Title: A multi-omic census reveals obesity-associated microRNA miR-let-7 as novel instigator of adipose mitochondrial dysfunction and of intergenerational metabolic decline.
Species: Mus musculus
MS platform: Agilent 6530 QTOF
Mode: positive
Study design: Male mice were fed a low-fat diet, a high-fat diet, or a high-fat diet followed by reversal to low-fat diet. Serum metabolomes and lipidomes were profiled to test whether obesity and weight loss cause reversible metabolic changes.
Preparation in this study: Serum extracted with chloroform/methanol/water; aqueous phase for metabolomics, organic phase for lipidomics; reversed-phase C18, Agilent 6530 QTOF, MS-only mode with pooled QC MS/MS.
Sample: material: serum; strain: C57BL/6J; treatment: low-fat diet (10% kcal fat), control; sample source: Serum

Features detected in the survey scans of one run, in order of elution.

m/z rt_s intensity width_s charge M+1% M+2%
786.052 286 1.0e3 1 - - -
341.127 286 8.8e2 4 - - -
144.983 286 2.3e3 15 - - -
351.123 286 1.9e3 1 - - -
182.191 286 1.5e3 3 - - -
460.169 286 1.4e3 2 - - -
401.263 286 1.3e3 1 - - -
310.163 286 1.1e3 3 - - -
576.320 286 2.8e3 2 - - -
373.107 286 2.7e3 2 - - -
395.085 286 1.2e3 1 - - -
297.161 286 1.2e3 2 - - -
179.988 286 9.3e2 4 - - -
167.014 286 8.8e2 3 - - -
151.037 286 8.3e2 2 - - -
110.013 286 7.9e2 7 - - -
461.159 287 1.4e3 3 - - -
90.508 287 8.6e2 5 - - -
419.316 287 8.4e2 11 - - -
106.086 287 8.0e2 7 - - -
146.981 287 1.2e3 12 - - -
340.191 287 1.0e3 2 - - -
358.270 287 1.3e3 2 - - -
367.032 287 9.9e2 4 - - -
98.984 287 7.4e2 6 - - -
147.080 288 1.6e3 3 - - -
801.427 288 7.8e2 2 - - -
165.091 288 3.6e3 2 - - -
173.025 288 3.3e3 3 - - -
957.216 288 2.6e3 2 1 40 -
689.084 288 2.4e3 2 - - -
1017.142 288 2.0e3 3 - - -
125.000 288 2.0e3 3 - - -
941.235 288 1.8e3 1 - - -
420.154 288 1.7e3 2 - - -
943.228 288 1.5e3 2 1 59 -
963.223 288 1.5e3 2 1 43 -
1027.102 288 1.4e3 3 1 67 -
377.059 288 1.3e3 2 - - -
402.017 288 1.2e3 3 - - -
249.111 288 9.8e2 2 - - -
666.100 288 9.7e2 2 - - -
105.045 288 9.0e2 3 - - -
665.103 288 8.3e2 2 - - -
351.059 288 3.8e3 4 1 21 -
395.146 288 2.9e3 3 - - -
1014.493 288 2.6e3 2 2 110 -
979.199 288 1.5e3 2 1 58 -
1001.186 288 1.4e3 2 - - -
1011.135 288 1.2e3 2 - - -
319.077 288 1.1e3 2 - - -
103.053 288 1.0e3 2 - - -
1025.477 288 1.0e3 2 1 66 -
676.986 288 8.1e2 2 - - -
165.034 288 7.7e2 3 - - -
417.130 289 4.0e3 2 - - -
209.118 289 2.4e3 3 - - -
427.136 289 1.3e3 3 - - -
280.123 289 1.2e3 2 - - -
1013.545 289 1.6e3 3 - - -
172.131 289 1.5e3 2 - - -
620.351 289 1.3e3 2 1 49 -
810.849 289 1.2e3 2 - - -
502.282 289 1.2e3 2 - - -
601.265 289 9.6e2 2 - - -
675.874 289 1.4e3 2 3 132 -
679.124 289 1.4e3 4 - - -
811.048 289 1.2e3 2 - - -
1013.301 289 1.2e3 3 - - -
842.255 289 7.8e2 4 - - -
167.010 289 7.1e2 2 - - -
676.195 290 1.4e3 3 - - -
811.242 290 1.3e3 3 - - -
1013.556 290 1.2e3 3 - - -
1006.686 290 1.0e3 3 - - -
842.055 290 1.0e3 3 - - -
842.451 290 9.6e2 3 - - -
635.962 290 9.1e2 3 - - -
1006.855 290 8.6e2 3 - - -
480.715 290 7.5e2 3 - - -
955.444 290 4.2e3 2 2 115 -
952.433 290 4.2e3 2 2 102 -
833.382 290 3.5e3 2 1 46 -
640.617 290 3.2e3 2 3 93 -
629.972 290 2.8e3 3 3 109 -
960.420 290 2.3e3 2 2 99 -
406.206 290 2.3e3 2 2 44 -
635.626 290 2.1e3 2 - - -
602.037 290 1.1e3 3 - - -
702.034 290 9.8e2 4 - - -
841.843 290 9.0e2 2 - - -
966.430 290 8.2e2 2 - - -
963.434 290 7.8e2 2 2 114 -
959.928 290 7.0e2 2 - - -
897.939 290 2.6e3 3 2 100 -
389.179 290 1.7e3 2 - - -
480.963 290 1.3e3 2 - - -
701.877 290 8.8e2 4 3 79 -
601.896 290 7.0e2 4 - - -
702.048 291 8.7e2 4 - - -
384.225 291 8.1e2 2 - - -
337.124 291 1.3e3 2 - - -
924.010 291 1.2e3 6 - - -
943.989 291 1.1e3 8 - - -
76.040 291 9.9e2 2 - - -
174.113 291 4.1e3 2 - - -
439.176 291 9.1e2 2 - - -
461.155 292 1.6e3 3 - - -
483.136 292 8.4e2 1 - - -
656.003 292 1.1e3 2 - - -
983.341 292 3.5e3 3 - - -
245.139 292 3.3e3 2 - - -
208.098 292 3.0e3 2 - - -
285.131 292 2.9e3 2 - - -
983.205 292 2.4e3 3 - - -
983.983 292 2.3e3 2 - - -
655.660 292 1.2e3 3 - - -
983.185 293 2.4e3 3 - - -
481.245 293 1.3e3 2 - - -
819.085 293 1.1e3 3 3 112 -
166.085 293 9.0e2 2 - - -
983.618 293 3.3e3 4 - - -
936.431 293 2.5e3 2 - - -
376.137 293 4.1e3 2 - - -
354.156 293 3.4e3 2 - - -
417.130 293 3.2e3 2 1 23 -
116.071 293 2.4e3 2 - - -
230.141 293 1.3e3 2 - - -
980.902 294 4.0e3 2 - - -
980.767 294 3.3e3 3 - - -
395.152 294 9.2e2 3 - - -
981.321 294 3.1e3 2 - - -
174.113 294 2.6e3 2 - - -
304.191 294 1.3e3 1 - - -
389.075 296 1.8e3 6 - - -
389.079 296 2.0e3 3 - - -
247.107 296 1.6e3 2 - - -
755.161 297 8.7e2 3 - - -
137.133 297 1.2e3 3 - - -
461.155 299 1.5e3 2 - - -
206.081 299 1.2e3 2 - - -
304.175 299 1.8e3 2 - - -
326.157 300 1.5e3 2 - - -
127.112 300 1.2e3 1 - - -
307.095 300 8.4e2 4 - - -
483.195 300 8.8e2 3 - - -
354.154 300 8.2e2 3 - - -
843.205 301 3.7e3 2 1 36 -
849.225 301 3.4e3 2 1 42 21
449.065 301 2.2e3 3 1 27 -
337.164 301 1.2e3 4 - - -
169.026 301 1.2e3 2 - - -
98.985 301 7.0e2 2 - - -
125.000 301 2.9e3 2 - - -
827.230 301 2.6e3 3 1 43 -
77.040 301 1.7e3 3 - - -
209.118 301 1.1e3 2 - - -
565.284 301 1.1e3 1 - - -
165.091 301 1.3e3 3 - - -
439.112 302 4.0e3 3 1 22 -
867.368 302 1.0e3 2 1 59 -
122.059 302 8.5e2 2 - - -
455.085 302 7.4e2 4 - - -
423.198 302 7.2e2 2 - - -
549.204 302 1.1e3 3 - - -
420.134 302 8.4e2 2 - - -
505.182 303 1.4e3 2 - - -
673.228 303 1.1e3 3 - - -
143.032 304 1.1e3 4 - - -
171.100 304 8.1e2 2 - - -
403.192 304 1.6e3 2 - - -
878.314 305 8.4e2 2 - - -
931.257 305 3.1e3 2 1 51 15
125.000 305 3.1e3 2 - - -
493.093 305 2.9e3 3 1 27 14
915.284 305 2.0e3 2 1 44 -
77.039 305 1.7e3 2 - - -
165.091 305 1.4e3 2 - - -
169.026 305 1.3e3 2 - - -
899.318 305 1.1e3 2 - - -
98.984 305 8.8e2 2 - - -
937.276 306 3.9e3 2 1 45 -
247.051 306 1.0e3 2 - - -
330.133 306 3.3e3 2 - - -
447.221 306 2.3e3 1 - - -
137.133 306 1.6e3 3 - - -
484.141 307 1.7e3 3 - - -
499.110 307 1.3e3 3 - - -
491.247 308 1.9e3 2 - - -
500.226 309 3.0e3 3 1 27 -
98.983 309 1.0e3 2 - - -
1003.335 309 9.3e2 2 - - -
537.119 309 3.2e3 3 1 23 17
1025.329 309 2.3e3 2 - - -
1019.309 309 1.4e3 2 - - -
165.090 309 8.0e2 9 - - -
965.329 310 1.0e3 3 1 52 -
261.077 310 9.1e2 2 - - -
535.274 310 1.7e3 2 - - -
1031.337 310 1.2e3 2 - - -
